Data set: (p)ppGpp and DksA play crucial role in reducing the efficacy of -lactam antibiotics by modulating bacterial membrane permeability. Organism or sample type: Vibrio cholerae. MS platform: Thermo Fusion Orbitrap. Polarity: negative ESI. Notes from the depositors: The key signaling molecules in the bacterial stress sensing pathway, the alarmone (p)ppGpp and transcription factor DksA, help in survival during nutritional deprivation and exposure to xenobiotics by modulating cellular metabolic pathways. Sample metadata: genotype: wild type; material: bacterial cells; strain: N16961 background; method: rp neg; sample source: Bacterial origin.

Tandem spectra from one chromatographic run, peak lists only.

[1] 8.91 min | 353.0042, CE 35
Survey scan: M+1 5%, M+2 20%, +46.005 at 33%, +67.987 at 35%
**++++ (over 70%)** 228.9893; 248.9954
**+++ (30 to 70%)** 61.9879; 148.9492; 178.9923; 183.0118; 269.0016
**++ (10 to 30%)** 149.9830; 149.9969; 198.9985; 206.9872; 226.9936; 247.0845; 252.9903

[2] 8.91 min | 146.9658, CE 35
**++++ (over 70%)** 61.9881

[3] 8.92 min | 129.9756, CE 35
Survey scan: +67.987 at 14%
**++++ (over 70%)** 61.9881
**+ (up to 10%)** 54.6928

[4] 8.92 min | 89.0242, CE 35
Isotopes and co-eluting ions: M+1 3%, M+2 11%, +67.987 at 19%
**++++ (over 70%)** 89.0242
**++ (10 to 30%)** 51.6991; 55.4672; 55.5860; 55.7603; 64.2666; 71.3975; 72.8283; 72.8877; 82.8539

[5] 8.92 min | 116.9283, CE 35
**++++ (over 70%)** 99.9255; 116.9283
**++ (10 to 30%)** 73.0290
**+ (up to 10%)** 56.0259

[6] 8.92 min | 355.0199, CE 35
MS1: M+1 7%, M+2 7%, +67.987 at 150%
**++++ (over 70%)** 204.9894; 210.9986; 231.0049
**+++ (30 to 70%)** 190.9926
**++ (10 to 30%)** 61.9880; 92.9955; 150.9467; 154.9921; 220.9839; 224.9955; 248.9799; 251.0111; 254.9879; 270.9815

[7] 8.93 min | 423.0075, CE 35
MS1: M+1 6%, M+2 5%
**++++ (over 70%)** 278.9861
**+++ (30 to 70%)** 298.9923
**++ (10 to 30%)** 248.9952; 318.9987
**+ (up to 10%)** 61.9879; 92.9951; 212.0223; 228.9892; 254.9859; 276.9902; 279.9891; 322.9760; 339.0038; 359.2640

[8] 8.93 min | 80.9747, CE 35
**++++ (over 70%)** 55.8457; 58.2371; 64.8238; 76.5282

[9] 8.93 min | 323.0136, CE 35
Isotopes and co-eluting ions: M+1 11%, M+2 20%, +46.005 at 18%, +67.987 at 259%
**++++ (over 70%)** 192.9892
**+++ (30 to 70%)** 61.9881; 119.9466; 178.9925; 198.9987; 219.0053
**++ (10 to 30%)** 154.9924; 204.9895; 216.9892; 230.9859; 242.9879; 254.9868; 258.9806; 282.9810

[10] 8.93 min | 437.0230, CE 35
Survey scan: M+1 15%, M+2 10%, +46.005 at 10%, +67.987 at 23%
**++++ (over 70%)** 252.9892; 272.9955
**+++ (30 to 70%)** 164.9272; 266.9865; 293.0021; 313.0082
**++ (10 to 30%)** 61.9879; 174.9557; 216.9889; 222.9985; 232.9152; 314.9863; 332.9783; 333.0143

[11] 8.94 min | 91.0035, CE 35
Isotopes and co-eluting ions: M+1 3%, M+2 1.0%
**++++ (over 70%)** 54.0271; 55.0803; 77.9892; 82.1059

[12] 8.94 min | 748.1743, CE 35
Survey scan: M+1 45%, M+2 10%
**++++ (over 70%)** 748.1741
**+++ (30 to 70%)** 704.1475
**++ (10 to 30%)** 620.1263
**+ (up to 10%)** 134.0245; 423.9956; 485.0940; 510.0893; 529.1226; 602.1158; 621.1118; 660.1586; 664.1543; 691.1163; 705.1492

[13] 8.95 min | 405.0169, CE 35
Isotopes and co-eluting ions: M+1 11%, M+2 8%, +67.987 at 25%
**++++ (over 70%)** 240.9891; 260.9953; 281.0018
**++ (10 to 30%)** 61.9881; 254.9854; 301.0075
**+ (up to 10%)** 92.9954; 192.9892; 204.9888; 210.9982; 214.9934; 231.0046; 256.9844; 284.9794

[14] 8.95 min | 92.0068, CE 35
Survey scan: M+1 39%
**++++ (over 70%)** 50.8826; 54.3198; 60.5731; 63.9672; 75.8531; 77.8237

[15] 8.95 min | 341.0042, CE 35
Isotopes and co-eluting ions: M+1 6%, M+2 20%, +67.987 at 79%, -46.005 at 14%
**++++ (over 70%)** 216.9893; 236.9954
**++ (10 to 30%)** 61.9880; 257.0015
**+ (up to 10%)** 119.9463; 120.8844; 146.9654; 154.9922; 155.9028; 192.9895; 214.9934; 232.9838; 260.9800; 280.9846

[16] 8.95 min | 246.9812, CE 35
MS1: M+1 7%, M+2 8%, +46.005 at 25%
**++++ (over 70%)** 130.9924
**++ (10 to 30%)** 51.9634; 89.8737; 92.8733; 92.9953; 156.0395; 158.1202; 176.9978; 178.9923; 180.9888; 196.1393; 246.9810

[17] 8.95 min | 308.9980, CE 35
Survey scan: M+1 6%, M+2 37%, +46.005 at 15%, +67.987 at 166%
**++++ (over 70%)** 204.9892
**+++ (30 to 70%)** 224.9951
**++ (10 to 30%)** 104.9536
**+ (up to 10%)** 61.9880; 89.9574; 112.9852; 116.9957; 154.9922; 182.9871; 194.9492; 228.9895; 245.0015; 248.9802; 248.9957

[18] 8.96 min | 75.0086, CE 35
**++++ (over 70%)** 75.0083
**++ (10 to 30%)** 55.8089

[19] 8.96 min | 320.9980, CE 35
**++++ (over 70%)** 96.9597; 216.9896
**+++ (30 to 70%)** 214.9933; 232.9834; 236.9953; 240.9892; 280.9844
**++ (10 to 30%)** 136.9147; 146.9604; 170.9870; 174.9557; 192.9895; 194.9870; 281.0016

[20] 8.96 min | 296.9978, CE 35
**++++ (over 70%)** 183.0117
**+++ (30 to 70%)** 68.9955; 92.9277
**++ (10 to 30%)** 92.9952; 94.9945; 102.9562; 112.9851; 132.9804; 160.9757; 184.0196
**+ (up to 10%)** 113.0011; 142.9920; 147.9621; 149.9997

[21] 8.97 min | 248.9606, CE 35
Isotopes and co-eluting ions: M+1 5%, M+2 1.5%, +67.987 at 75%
**++++ (over 70%)** 112.9853
**+ (up to 10%)** 55.9930; 80.8844; 83.0378; 92.9195; 95.9094; 115.1343; 136.9094; 139.9052; 140.9958

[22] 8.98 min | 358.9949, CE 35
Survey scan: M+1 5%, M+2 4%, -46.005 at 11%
**++++ (over 70%)** 254.9860
**++ (10 to 30%)** 92.9955; 274.9921
**+ (up to 10%)** 61.9882; 68.9953; 116.9956; 130.9921; 204.9891; 232.9842; 255.9890; 278.9866; 294.9992; 298.9756; 298.9936

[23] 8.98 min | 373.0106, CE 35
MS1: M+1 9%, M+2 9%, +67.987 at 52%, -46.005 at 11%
**++++ (over 70%)** 228.9892; 248.9953
**+++ (30 to 70%)** 269.0018
**++ (10 to 30%)** 178.9921; 242.9864
**+ (up to 10%)** 61.9880; 92.9953; 146.9608; 174.9563; 198.9987; 216.9892; 244.9838; 289.0083; 292.9855

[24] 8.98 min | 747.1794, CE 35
**++++ (over 70%)** 747.1796
**+++ (30 to 70%)** 703.1539; 704.1459
**++ (10 to 30%)** 61.9879; 134.0244; 253.2173; 619.1325; 620.1282
**+ (up to 10%)** 53.0715; 253.7452; 255.1378; 446.3421; 484.0969; 575.9032

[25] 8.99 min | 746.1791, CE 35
**++++ (over 70%)** 702.1520; 746.1785
**++ (10 to 30%)** 61.9880; 68.0154; 201.1724; 221.7783; 238.7310; 253.2171; 281.2484; 369.0148; 639.4721; 640.0925; 658.1631; 729.5832

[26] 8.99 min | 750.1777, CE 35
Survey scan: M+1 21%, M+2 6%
**++++ (over 70%)** 750.1755
**+++ (30 to 70%)** 706.1493
**++ (10 to 30%)** 61.9880; 705.1512
**+ (up to 10%)** 139.0518; 172.9654; 230.8427; 334.2552; 430.0638; 570.3694; 621.1273; 622.1316

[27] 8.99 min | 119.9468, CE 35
**++++ (over 70%)** 61.9881
**+ (up to 10%)** 53.4982; 53.8916; 67.1229; 87.4918; 97.8470; 102.3946; 112.2102; 112.5603

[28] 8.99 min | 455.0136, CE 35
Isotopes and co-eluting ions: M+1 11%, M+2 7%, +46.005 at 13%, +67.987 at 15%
**++++ (over 70%)** 290.9861
**+++ (30 to 70%)** 310.9922; 330.9987
**++ (10 to 30%)** 240.9894; 351.0045
**+ (up to 10%)** 61.9879; 93.9985; 112.9852; 136.8939; 260.9953; 295.1360; 304.9824; 306.9802; 385.7757

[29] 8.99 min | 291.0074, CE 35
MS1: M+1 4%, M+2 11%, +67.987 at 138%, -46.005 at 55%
**++++ (over 70%)** 186.9986
**+++ (30 to 70%)** 116.9953; 166.9923
**++ (10 to 30%)** 92.9954; 204.9895; 207.0045; 230.9881; 270.9809
**+ (up to 10%)** 99.1127; 107.8496; 154.8981; 164.9267; 182.9871; 236.9788

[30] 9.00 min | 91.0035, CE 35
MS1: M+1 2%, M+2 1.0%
**++++ (over 70%)** 50.8352; 58.1769; 61.1679; 63.9761; 65.3460; 76.8557
**+++ (30 to 70%)** 52.0370

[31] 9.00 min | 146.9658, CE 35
**++++ (over 70%)** 61.9881

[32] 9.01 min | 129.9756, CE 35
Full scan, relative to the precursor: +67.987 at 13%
**++++ (over 70%)** 61.9881
**+ (up to 10%)** 61.0889; 62.3757; 80.7424; 91.3502

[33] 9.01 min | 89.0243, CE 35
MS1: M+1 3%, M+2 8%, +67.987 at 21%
**++++ (over 70%)** 89.0242
**++ (10 to 30%)** 62.0167; 65.0342; 66.8892

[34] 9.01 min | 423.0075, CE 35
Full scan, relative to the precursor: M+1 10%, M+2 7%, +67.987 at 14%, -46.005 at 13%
**++++ (over 70%)** 278.9860; 298.9924
**+++ (30 to 70%)** 318.9985
**++ (10 to 30%)** 248.9954
**+ (up to 10%)** 61.9879; 116.9953; 228.9892; 256.9844; 276.9907; 279.9896; 294.9814; 339.0051; 342.9831; 362.9886

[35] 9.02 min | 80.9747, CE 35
**++++ (over 70%)** 56.0531; 64.4198; 75.7618

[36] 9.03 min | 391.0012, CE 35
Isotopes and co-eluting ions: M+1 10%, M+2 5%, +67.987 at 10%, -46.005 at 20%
**++++ (over 70%)** 266.9861
**+++ (30 to 70%)** 286.9922
**++ (10 to 30%)** 119.9467; 216.9890
**+ (up to 10%)** 61.9881; 112.9852; 116.9950; 178.9919; 244.9835; 264.9905; 267.9895; 282.9814; 306.9982; 310.9758

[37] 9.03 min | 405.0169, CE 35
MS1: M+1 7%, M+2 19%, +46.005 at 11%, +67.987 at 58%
**++++ (over 70%)** 240.9893; 260.9955; 281.0015
**+++ (30 to 70%)** 254.9864; 301.0074
**++ (10 to 30%)** 61.9879; 92.9954; 204.9892
**+ (up to 10%)** 154.9919; 192.9892; 318.9831; 320.9786; 321.0142; 324.9920

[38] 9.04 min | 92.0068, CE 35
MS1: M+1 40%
**++++ (over 70%)** 55.2151; 67.3541; 80.1234

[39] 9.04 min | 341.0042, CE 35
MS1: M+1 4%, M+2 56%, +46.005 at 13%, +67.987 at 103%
**++++ (over 70%)** 216.9891
**+++ (30 to 70%)** 236.9951
**++ (10 to 30%)** 61.9879; 166.9921; 232.9843; 257.0021
**+ (up to 10%)** 69.8896; 146.9657; 147.8988; 148.1943; 230.9877; 254.9875; 280.9856; 301.1222

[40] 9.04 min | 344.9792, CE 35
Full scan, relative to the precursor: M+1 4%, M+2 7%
**++++ (over 70%)** 280.9829
**++ (10 to 30%)** 130.9920; 168.9890; 304.9831
**+ (up to 10%)** 54.0133; 61.9880; 92.9952; 135.1348; 148.1664; 180.9214; 191.8040; 198.1879; 269.7087; 284.9958

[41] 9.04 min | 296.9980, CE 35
**++++ (over 70%)** 68.9955; 112.9853; 183.0119
**+++ (30 to 70%)** 92.9955; 162.9984
**++ (10 to 30%)** 92.9278; 102.9563; 142.9922; 184.0193
**+ (up to 10%)** 132.9809; 160.9754; 218.8288; 226.9948; 236.9787

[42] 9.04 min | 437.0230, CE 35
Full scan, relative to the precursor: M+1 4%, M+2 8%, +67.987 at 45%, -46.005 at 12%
**++++ (over 70%)** 272.9956
**+++ (30 to 70%)** 164.9269; 252.9892; 266.9865; 293.0016; 313.0082
**++ (10 to 30%)** 61.9879; 174.9558; 216.9892; 232.9144; 290.1864; 304.9828; 332.9775; 333.0143

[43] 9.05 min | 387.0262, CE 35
**++++ (over 70%)** 216.9891; 222.9985; 243.0049; 282.9810
**+++ (30 to 70%)** 61.9879; 202.9926; 254.9861; 263.0111; 302.9873
**++ (10 to 30%)** 112.9854; 138.9064; 232.9844; 236.9953; 260.9792

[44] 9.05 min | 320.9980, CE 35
**++++ (over 70%)** 96.9597; 216.9890
**+++ (30 to 70%)** 166.9923; 232.9841; 236.9958; 240.9896; 260.9790
**++ (10 to 30%)** 61.9879; 116.9282; 116.9950; 130.9926; 146.9607; 174.9557; 300.0120

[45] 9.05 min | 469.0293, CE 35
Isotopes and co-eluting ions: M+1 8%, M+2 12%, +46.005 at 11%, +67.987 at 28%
**++++ (over 70%)** 264.9889; 284.9956; 305.0018
**+++ (30 to 70%)** 61.9881; 112.9852; 129.9755; 278.9866; 325.0081; 344.9778; 345.0151
**++ (10 to 30%)** 197.9626; 228.9895; 298.9925; 316.9826

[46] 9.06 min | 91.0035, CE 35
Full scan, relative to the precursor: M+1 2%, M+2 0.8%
**++++ (over 70%)** 51.2702; 54.0184; 58.0154; 59.2667; 61.6464; 63.2926; 71.6974; 73.8541; 81.2977; 84.4938

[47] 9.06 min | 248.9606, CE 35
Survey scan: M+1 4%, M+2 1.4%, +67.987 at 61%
**++++ (over 70%)** 112.9854
**+ (up to 10%)** 92.9196; 116.9952; 136.9099; 200.7861; 205.9372; 207.2621; 225.1597

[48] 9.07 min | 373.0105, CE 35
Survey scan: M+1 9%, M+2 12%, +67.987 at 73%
**++++ (over 70%)** 228.9891; 248.9956
**+++ (30 to 70%)** 269.0020
**++ (10 to 30%)** 178.9919; 192.9892; 242.9859; 289.0078
**+ (up to 10%)** 61.9879; 146.9605; 174.9558; 198.9983; 216.9889; 250.0000; 292.9857

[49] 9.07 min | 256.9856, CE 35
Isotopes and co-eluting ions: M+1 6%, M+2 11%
**++++ (over 70%)** 92.9955
**++ (10 to 30%)** 140.9964; 208.9845; 236.9792
**+ (up to 10%)** 108.9902; 142.9921; 170.9869; 192.9898

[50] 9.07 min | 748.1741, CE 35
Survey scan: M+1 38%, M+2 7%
**++++ (over 70%)** 748.1750
**+++ (30 to 70%)** 253.2177; 704.1491
**++ (10 to 30%)** 61.9880; 106.0091; 128.8358; 146.9656; 181.7799; 223.9872; 237.8803; 255.2332; 281.2489; 398.0804; 700.7166

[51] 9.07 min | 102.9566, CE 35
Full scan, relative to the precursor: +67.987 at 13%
**++++ (over 70%)** 50.9276; 59.0134; 83.9618; 87.1016

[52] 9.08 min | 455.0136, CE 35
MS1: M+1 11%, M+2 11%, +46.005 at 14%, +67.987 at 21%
**++++ (over 70%)** 290.9861
**+++ (30 to 70%)** 310.9925; 330.9987
**++ (10 to 30%)** 240.9889; 351.0057
**+ (up to 10%)** 61.9879; 112.9850; 136.8947; 216.9893; 268.9854; 288.9915; 291.9890; 304.9824; 346.9939

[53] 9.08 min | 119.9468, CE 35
**++++ (over 70%)** 61.9881
**+ (up to 10%)** 52.8713; 59.2095; 61.6584; 63.1979; 70.4810; 73.1134; 80.2443; 85.6542; 114.0109

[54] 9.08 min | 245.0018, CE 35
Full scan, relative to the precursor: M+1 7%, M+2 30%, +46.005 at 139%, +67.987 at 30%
**++++ (over 70%)** 204.9890
**+++ (30 to 70%)** 61.9879; 180.9889; 224.9959
**++ (10 to 30%)** 51.9881; 56.0762; 68.9953; 154.9921; 159.0316; 172.8832; 174.9985; 245.0011

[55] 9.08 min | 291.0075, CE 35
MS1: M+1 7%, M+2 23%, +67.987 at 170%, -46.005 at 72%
**++++ (over 70%)** 186.9987
**+++ (30 to 70%)** 116.9952; 166.9920; 207.0050
**++ (10 to 30%)** 57.9771; 61.9881; 92.9952; 154.9917; 162.9982; 204.9888; 270.9812
**+ (up to 10%)** 131.9661; 169.1250; 192.9888

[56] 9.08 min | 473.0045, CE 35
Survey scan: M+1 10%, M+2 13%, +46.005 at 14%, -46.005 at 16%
**++++ (over 70%)** 328.9829
**+++ (30 to 70%)** 348.9892
**++ (10 to 30%)** 278.9861; 368.9954
**+ (up to 10%)** 61.9880; 149.9821; 240.9897; 252.9896; 257.0692; 269.0032; 289.0097; 298.9926; 330.9060; 389.0010

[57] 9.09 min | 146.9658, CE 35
**++++ (over 70%)** 61.9881

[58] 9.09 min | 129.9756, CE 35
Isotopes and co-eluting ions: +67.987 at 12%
**++++ (over 70%)** 61.9881

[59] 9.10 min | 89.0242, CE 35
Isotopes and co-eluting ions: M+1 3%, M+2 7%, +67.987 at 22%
**++++ (over 70%)** 89.0242
**++ (10 to 30%)** 60.0913; 64.0777; 78.5813

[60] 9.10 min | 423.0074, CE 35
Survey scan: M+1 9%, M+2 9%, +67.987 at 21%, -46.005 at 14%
**++++ (over 70%)** 278.9862
**+++ (30 to 70%)** 298.9925
**++ (10 to 30%)** 61.9879; 248.9953; 318.9985
**+ (up to 10%)** 116.9952; 150.9464; 228.9889; 256.9838; 279.9903; 294.9804; 314.9872; 339.0047; 362.9879
